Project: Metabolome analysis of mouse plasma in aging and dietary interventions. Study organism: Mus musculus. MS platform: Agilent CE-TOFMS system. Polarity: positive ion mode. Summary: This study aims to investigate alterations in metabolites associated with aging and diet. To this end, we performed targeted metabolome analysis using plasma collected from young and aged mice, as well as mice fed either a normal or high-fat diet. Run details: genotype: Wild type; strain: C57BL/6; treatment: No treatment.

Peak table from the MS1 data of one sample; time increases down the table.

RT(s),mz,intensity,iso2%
1082,66.888,3.5e3,-
1083,68.019,3.8e3,-
1084,67.026,3.4e3,-
1086,135.023,2.8e3,-
1089,65.911,1.0e4,-
1089,66.277,7.7e3,-
1089,425.213,6.5e3,-
1090,297.239,2.8e3,-
1091,116.996,4.8e3,-
1091,182.038,3.0e3,-
1093,66.446,5.7e3,-
1093,66.898,3.5e3,-
1093,134.044,5.1e3,-
1093,93.052,3.1e3,-
1095,66.230,9.0e3,-
1095,69.056,8.8e3,-
1095,144.104,8.4e3,-
1095,97.171,4.9e3,-
1095,97.212,3.2e3,-
1096,144.100,9.7e3,-
1097,118.091,3.5e3,-
1097,55.037,1.1e4,-
1097,67.474,2.6e3,-
1098,66.371,6.0e3,-
1099,288.255,6.2e3,-
1101,116.991,5.0e3,-
1101,162.990,4.5e3,-
1101,67.313,2.6e3,-
1101,288.261,5.5e3,-
1101,385.291,3.0e3,-
1105,66.024,8.8e3,-
1105,93.050,3.1e3,-
1105,66.005,8.9e3,-
1105,107.072,3.9e3,-
1105,427.100,3.6e3,-
1106,214.051,7.3e3,-
1106,66.681,4.2e3,-
1107,182.038,2.7e3,-
1109,67.185,3.3e3,-
1111,66.160,1.4e4,-
1111,93.019,7.6e3,-
1111,66.813,3.9e3,-
1111,67.002,3.2e3,-
1111,64.020,3.0e3,-
1111,147.041,2.9e3,-
1111,83.149,2.8e3,-
1112,165.059,5.3e3,-
1112,68.076,2.8e3,-
1112,97.216,2.6e3,-
1113,297.245,2.7e3,-
1115,93.052,2.7e3,-
1115,116.991,6.0e3,-
1117,297.239,2.7e3,-
1117,158.118,1.1e4,-
1119,107.069,3.8e3,-
1120,65.968,9.4e3,-
1120,457.353,3.4e3,-
1121,64.016,2.8e3,-
1121,425.220,6.4e3,-
1123,66.766,4.2e3,-
1123,83.149,2.7e3,-
1124,425.213,6.6e3,-
1125,66.160,1.3e4,-
1125,66.578,5.0e3,-
1126,162.995,3.6e3,-
1126,64.019,3.1e3,-
1127,68.021,4.0e3,-
1127,97.203,2.7e3,-
1129,116.996,4.7e3,-
1129,67.021,3.4e3,-
1131,457.345,2.7e3,-
1131,66.188,1.3e4,-
1131,65.935,9.9e3,-
1131,66.399,6.2e3,-
1131,93.053,3.0e3,-
1132,64.980,2.8e3,-
1133,66.253,8.0e3,-
1133,66.884,3.5e3,-
1134,107.069,3.7e3,-
1136,66.766,4.0e3,-
1136,135.027,3.6e3,-
1136,64.020,3.1e3,-
1136,204.032,3.0e3,-
1137,65.968,9.2e3,-
1137,66.295,7.3e3,-
1139,68.018,4.2e3,-
1139,153.031,7.3e3,-
1139,162.991,6.3e3,-
1139,165.063,6.3e3,-
1139,84.961,4.0e3,-
1140,83.149,3.0e3,-
1141,66.568,5.0e3,-
1141,107.072,4.0e3,-
1142,65.968,9.3e3,-
1143,66.752,4.2e3,-
1143,147.042,2.9e3,-
1143,68.998,5.7e3,-
1145,147.046,2.6e3,-
1145,97.171,5.8e3,-
1145,64.016,2.9e3,-
